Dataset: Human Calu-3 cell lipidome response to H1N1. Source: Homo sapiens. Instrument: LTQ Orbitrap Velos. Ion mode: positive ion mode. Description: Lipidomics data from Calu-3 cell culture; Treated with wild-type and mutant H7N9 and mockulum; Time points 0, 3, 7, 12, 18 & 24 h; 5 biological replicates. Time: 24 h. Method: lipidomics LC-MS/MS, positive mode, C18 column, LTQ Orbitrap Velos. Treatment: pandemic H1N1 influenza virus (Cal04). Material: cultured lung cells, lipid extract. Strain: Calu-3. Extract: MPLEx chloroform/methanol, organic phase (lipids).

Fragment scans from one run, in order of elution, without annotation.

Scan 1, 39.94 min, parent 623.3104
184.0583:6 271.2480:4 272.2207:3 336.2100:5 337.2164:4 378.1048:3 434.1632:4 435.1759:7 510.2187:7 511.3186:26 566.3636:19 567.2719:100 605.3701:6 623.3064:56

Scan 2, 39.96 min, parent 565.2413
215.1125:3 241.2477:3 271.1809:7 279.1204:4 335.2484:10 371.0918:11 377.2435:3 424.3817:5 453.1985:7 504.5067:2 509.1869:100 546.4785:8 547.4280:24 548.3675:12

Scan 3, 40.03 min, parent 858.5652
184.1187:79 494.0280:27 671.8971:37 673.6464:100 760.8192:32 771.6853:60 772.6270:30 773.5868:38 798.4166:44 799.6351:45 822.5198:30 826.7335:28 840.6516:81 841.6694:70

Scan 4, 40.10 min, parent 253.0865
151.0675:3 165.1645:4 169.1284:5 175.0630:7 177.0414:6 193.0162:36 193.8922:3 194.9905:100 197.1854:3 207.1234:6 210.9697:58 217.1414:16 225.2255:4 235.2195:65

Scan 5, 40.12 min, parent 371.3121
101.0587:2 111.0429:5 116.9668:13 118.9825:2 129.0532:5 159.0133:3 192.8951:2 195.0338:100 268.9467:8 285.0074:4 310.9932:9 329.0034:10 353.0401:4 355.0658:5

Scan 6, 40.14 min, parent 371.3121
110.9888:3 128.9845:22 146.9696:21 195.0404:5 241.0883:31 259.0995:100 259.8766:1 294.9761:2 311.0682:2 328.9786:22 353.2210:11 354.2693:2 355.0040:65 355.9222:2

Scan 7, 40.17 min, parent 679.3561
183.9495:100 185.0307:22 185.9861:15 267.0969:9 312.9878:8 361.2543:12 574.4871:20 605.3386:12 617.6911:11 618.7498:11 621.6502:11 644.4232:14 661.3302:83 662.4244:88

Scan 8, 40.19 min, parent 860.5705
121.1009:4 184.0713:100 185.0751:7 207.9951:20 252.2655:19 264.2656:85 349.3525:4 446.7452:4 506.4893:6 518.4859:14 520.5052:8 536.4986:5 675.5161:5 773.5110:10

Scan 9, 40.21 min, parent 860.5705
518.5187:76 520.8740:21 536.5824:100 675.6156:40 698.4327:44 732.8625:13 762.5432:12 773.5963:47 801.6090:27 802.6333:12 816.5424:17 841.9927:17 842.6246:34 843.6704:29

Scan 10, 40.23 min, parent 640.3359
272.1265:37 283.2754:50 458.7326:28 516.5288:42 520.1136:29 555.2047:66 578.4258:30 580.3350:48 584.2986:100 597.3065:37 621.6769:28 622.4993:30 623.4878:31 624.2288:26

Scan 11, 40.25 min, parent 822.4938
386.1623:31 604.3545:100 605.2637:2 763.5757:8 804.4926:1

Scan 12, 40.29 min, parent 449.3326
116.9669:17 219.0886:15 234.2462:14 260.9888:45 279.2723:15 320.3645:13 337.0184:51 376.0647:14 382.3923:15 393.0802:100 399.2451:15 409.7834:19

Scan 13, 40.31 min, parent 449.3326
273.2352:4 308.2192:6 338.3552:4 346.7721:4 386.4057:8 389.2205:14 393.0274:100 405.8351:7 413.3708:7 414.2017:4 417.4172:6 422.2495:4 431.3547:51 432.2801:9

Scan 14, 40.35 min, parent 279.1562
135.0284:4 149.0226:13 165.1901:6 167.0310:15 181.1340:2 193.0555:3 204.9659:100 209.0639:4 219.1320:8 219.9430:3 222.9826:3 243.1252:5 251.0747:6 261.1843:29

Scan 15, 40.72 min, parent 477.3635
301.1592:7 307.2902:12 378.2993:7 401.1913:9 405.3713:16 416.7691:9 417.3788:25 418.3181:13 419.1942:12 434.3637:8 454.2947:9 459.4895:88 460.3782:100 468.8435:7

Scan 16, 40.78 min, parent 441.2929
129.0533:2 233.0945:3 269.2902:5 283.2578:9 287.1760:4 315.0842:14 356.0870:3 381.2351:7 382.9209:5 384.2311:4 399.3127:3 423.3838:22 424.2560:3 441.2909:100

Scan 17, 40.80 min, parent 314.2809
92.0934:9 187.1932:12 193.1297:13 205.0888:14 206.1040:41 240.2759:20 254.2188:22 268.2973:18 269.0892:12 270.0868:23 291.1904:11 296.2679:24 297.2049:100 305.8941:15

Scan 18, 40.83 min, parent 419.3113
85.1083:11 113.0830:1 127.0767:48 141.1406:2 148.9968:13 261.0602:3 265.2973:2 275.1093:100 289.1104:4 293.1749:33 401.3336:4 402.2531:1

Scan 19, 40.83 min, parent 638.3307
102.9366:2 133.0833:3 233.2448:2 283.2591:3 311.2924:3 337.0183:6 338.0203:3 393.0822:11 394.0869:7 395.1638:2 525.1743:12 526.1764:31 581.2348:14 582.2386:100

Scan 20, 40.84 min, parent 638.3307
313.2472:1 336.2444:1 432.4023:1 526.2101:3 553.9222:2 562.3379:2 578.4220:2 581.3505:19 582.2972:100 601.9398:2 603.5021:2 620.3898:6 621.4130:19 628.9572:3

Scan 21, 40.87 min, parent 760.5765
183.9552:100 281.1370:2 283.2053:2 429.0999:2 496.3293:10 503.0662:3 504.3243:4 505.1601:5 522.4554:19 547.3094:4 575.5634:4 619.5695:5 742.5323:25 743.6045:3

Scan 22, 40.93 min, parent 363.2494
99.1011:31 149.0763:18 167.0864:2 195.2020:4 233.1067:3 247.0666:100 251.1859:3 265.1068:18 278.0662:2 279.0567:3 299.3660:2 303.1055:4 345.3175:22 346.2352:5

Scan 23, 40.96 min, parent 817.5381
119.0826:6 120.9647:54 184.0712:100 185.0759:11 194.9989:10 283.0153:9 290.0802:6 313.2703:88 385.2686:49 407.2509:67 433.2262:32 505.2271:54 507.2426:7 593.4791:6

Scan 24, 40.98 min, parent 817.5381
407.2823:8 433.1959:33 479.2830:5 487.2548:3 505.2330:100 505.9024:7 507.3112:15 688.5958:6 732.4622:3 744.1998:3 757.5387:3 758.6079:12 799.6021:13 800.4304:4

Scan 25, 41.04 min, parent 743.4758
184.0797:3 311.3108:3 313.1093:6 339.3749:3 405.2428:71 431.2390:70 433.2289:60 459.2639:100 602.5958:9 683.4744:19 684.5621:12 685.5311:3 725.6658:20 743.4836:11

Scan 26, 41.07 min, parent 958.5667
255.2911:18 587.5704:19 648.4111:23 796.5624:19 840.8285:33 871.4873:30 873.7466:31 875.4744:17 878.5228:17 898.6746:32 922.6604:21 940.4081:100 941.0944:64 949.7236:26

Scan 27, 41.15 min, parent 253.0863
111.1040:6 123.1564:6 151.1869:5 169.0076:10 177.0740:7 179.2248:6 193.0200:36 194.9855:100 207.1026:7 208.8094:6 210.9585:67 217.1989:18 225.1629:5 235.2199:90

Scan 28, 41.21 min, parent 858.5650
184.0424:21 629.7896:12 640.0670:14 651.5288:13 673.6091:46 735.2987:12 760.8562:20 771.5420:100 787.3934:13 799.6261:40 840.4722:23 841.3879:39 842.2227:11 850.0800:14

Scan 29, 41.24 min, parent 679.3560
90.8971:3 100.9101:4 161.0966:4 174.0901:4 182.1961:4 184.0711:100 185.0749:26 186.0749:17 193.1625:4 442.7576:4 465.0301:4 528.8246:4 531.8029:4 537.7766:5

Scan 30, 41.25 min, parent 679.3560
184.0963:46 185.0938:14 310.3163:11 361.1167:11 505.4867:14 561.4440:19 593.9203:16 605.2685:12 621.4254:18 633.7369:19 649.1990:11 658.6448:11 661.4150:43 662.5681:100
